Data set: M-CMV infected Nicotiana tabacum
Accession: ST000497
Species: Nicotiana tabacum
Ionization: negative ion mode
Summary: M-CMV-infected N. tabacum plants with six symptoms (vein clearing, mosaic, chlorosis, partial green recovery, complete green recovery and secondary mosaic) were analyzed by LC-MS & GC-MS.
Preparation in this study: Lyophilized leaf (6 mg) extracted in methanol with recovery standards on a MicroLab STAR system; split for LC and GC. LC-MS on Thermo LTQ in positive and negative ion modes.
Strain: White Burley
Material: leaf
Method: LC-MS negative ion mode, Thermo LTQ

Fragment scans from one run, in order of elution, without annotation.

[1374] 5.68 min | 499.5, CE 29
168.9 (4)
187.0 (17)
243.1 (51)
255.2 (100)
256.2 (11)
261.1 (85)
262.2 (7)

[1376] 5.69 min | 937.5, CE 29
555.3 (41)
628.3 (4)
905.4 (6)
907.6 (100)
908.7 (28)

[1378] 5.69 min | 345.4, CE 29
313.3 (100)
314.2 (23)
331.2 (28)
332.3 (8)

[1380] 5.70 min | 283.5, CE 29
239.2 (7)
265.2 (67)
266.3 (10)
283.2 (100)

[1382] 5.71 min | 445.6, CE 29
191.0 (13)
295.4 (6)
313.2 (100)
314.2 (21)
331.3 (20)
332.3 (5)
415.4 (40)
416.4 (12)
427.4 (14)

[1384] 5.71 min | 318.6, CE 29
297.7 (27)
298.6 (100)
299.6 (16)
318.5 (55)

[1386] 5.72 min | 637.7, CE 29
317.5 (99)
318.4 (100)
505.3 (12)
506.5 (5)

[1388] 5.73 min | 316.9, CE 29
285.4 (4)
296.4 (8)
297.4 (100)
316.5 (23)

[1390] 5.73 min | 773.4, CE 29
277.2 (100)
513.1 (10)

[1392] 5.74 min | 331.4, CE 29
313.3 (100)
314.3 (23)
331.2 (26)

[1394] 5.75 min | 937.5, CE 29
555.3 (28)
628.4 (4)
905.5 (5)
907.6 (100)
908.6 (17)

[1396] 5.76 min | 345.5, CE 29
313.2 (100)
314.2 (23)
331.3 (27)
332.2 (7)

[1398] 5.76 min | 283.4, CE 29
265.2 (75)
266.1 (18)
283.2 (100)

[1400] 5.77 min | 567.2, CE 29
283.2 (100)

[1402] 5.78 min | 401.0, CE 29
145.4 (7)
196.0 (12)
219.1 (9)
228.7 (8)
254.6 (23)
256.3 (12)
259.8 (8)
267.2 (8)
269.1 (10)
280.2 (12)
283.3 (100)
311.2 (50)
312.2 (7)
316.1 (11)
325.1 (7)
326.4 (28)
327.3 (35)
339.2 (31)
341.3 (8)
345.4 (9)
356.5 (34)
357.2 (78)
360.4 (6)
365.7 (7)
367.5 (9)
368.3 (8)
369.4 (56)
370.3 (13)
372.2 (16)
373.3 (11)
382.2 (30)
383.4 (74)
384.4 (38)
385.2 (13)
388.4 (5)
401.1 (40)

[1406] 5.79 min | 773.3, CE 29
277.1 (100)
513.2 (8)
537.2 (6)
641.8 (33)

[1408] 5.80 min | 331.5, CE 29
313.4 (100)
314.3 (18)
331.4 (25)

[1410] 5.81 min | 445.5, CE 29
191.0 (12)
295.2 (4)
313.2 (100)
314.2 (22)
331.3 (18)
332.3 (5)
415.4 (39)
416.3 (13)
427.4 (14)
428.5 (5)

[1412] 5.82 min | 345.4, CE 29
313.3 (100)
314.3 (23)
331.3 (27)
332.3 (7)

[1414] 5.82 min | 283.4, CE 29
239.3 (3)
265.1 (81)
266.2 (23)
283.2 (100)

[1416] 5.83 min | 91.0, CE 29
58.9 (1)
71.0 (2)
88.8 (2)
90.8 (100)

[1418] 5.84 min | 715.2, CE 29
283.3 (100)
533.6 (11)

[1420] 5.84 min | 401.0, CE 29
145.7 (8)
150.8 (19)
199.2 (7)
233.3 (12)
268.1 (6)
268.9 (9)
280.2 (44)
283.5 (21)
294.3 (8)
311.4 (53)
321.2 (16)
327.7 (9)
331.3 (8)
339.2 (39)
343.5 (8)
345.6 (14)
350.9 (4)
354.3 (14)
356.3 (8)
369.4 (30)
371.3 (5)
373.3 (65)
374.5 (19)
381.2 (10)
382.5 (35)
383.2 (100)
384.1 (20)
385.3 (59)
386.3 (19)
387.1 (5)
399.1 (11)
401.2 (28)

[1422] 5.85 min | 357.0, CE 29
295.3 (20)
296.2 (7)
313.2 (100)
314.2 (28)
331.2 (19)
332.4 (5)
357.4 (8)

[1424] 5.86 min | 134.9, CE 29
90.8 (100)
134.9 (32)

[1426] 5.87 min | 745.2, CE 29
249.1 (49)
277.1 (100)
485.1 (5)
507.3 (36)
508.3 (9)
513.4 (7)

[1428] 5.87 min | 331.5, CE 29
313.3 (100)
314.3 (21)
331.2 (23)

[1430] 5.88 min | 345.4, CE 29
313.3 (100)
314.3 (21)
331.4 (28)
332.4 (7)

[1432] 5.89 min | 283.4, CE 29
239.2 (8)
265.2 (76)
266.3 (18)
283.2 (100)

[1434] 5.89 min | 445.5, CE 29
191.0 (12)
295.4 (5)
313.3 (100)
314.3 (21)
331.4 (19)
332.3 (4)
415.4 (39)
416.5 (12)
427.3 (13)
428.4 (5)

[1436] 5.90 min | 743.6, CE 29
279.2 (9)
507.3 (100)
508.3 (10)
741.7 (11)
743.8 (7)

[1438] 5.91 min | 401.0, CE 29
145.0 (17)
151.9 (21)
181.9 (22)
185.3 (13)
189.9 (10)
202.2 (16)
241.9 (13)
267.0 (24)
280.3 (60)
281.2 (21)
283.4 (53)
288.6 (19)
296.3 (15)
301.4 (13)
306.4 (15)
309.5 (11)
311.1 (19)
312.3 (13)
314.3 (46)
315.3 (13)
324.9 (19)
329.0 (10)
345.0 (20)
356.6 (100)
357.4 (45)
368.4 (52)
369.4 (41)
370.6 (26)
373.6 (60)
382.3 (46)
383.4 (50)
384.6 (62)
385.5 (37)
386.3 (10)
398.2 (50)
401.3 (35)

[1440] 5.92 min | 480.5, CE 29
409.3 (100)
410.4 (16)
423.6 (8)
424.4 (61)
425.3 (18)

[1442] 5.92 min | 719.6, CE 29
255.2 (6)
483.3 (100)
484.4 (10)
627.7 (23)
628.7 (30)
629.7 (11)

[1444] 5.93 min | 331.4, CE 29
313.3 (100)
314.3 (22)
331.3 (25)

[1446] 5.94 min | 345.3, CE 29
313.2 (100)
314.3 (22)
331.3 (27)
332.3 (8)

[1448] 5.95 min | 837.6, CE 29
559.4 (100)
560.4 (23)

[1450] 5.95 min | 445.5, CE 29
191.0 (12)
295.2 (5)
313.3 (100)
314.4 (21)
331.3 (19)
332.4 (5)
415.3 (38)
416.5 (12)
427.4 (12)
428.4 (5)

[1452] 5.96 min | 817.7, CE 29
537.3 (100)
538.5 (20)
561.4 (45)
562.3 (11)

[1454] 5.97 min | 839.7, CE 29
559.3 (100)
560.3 (40)
561.3 (15)
837.5 (12)
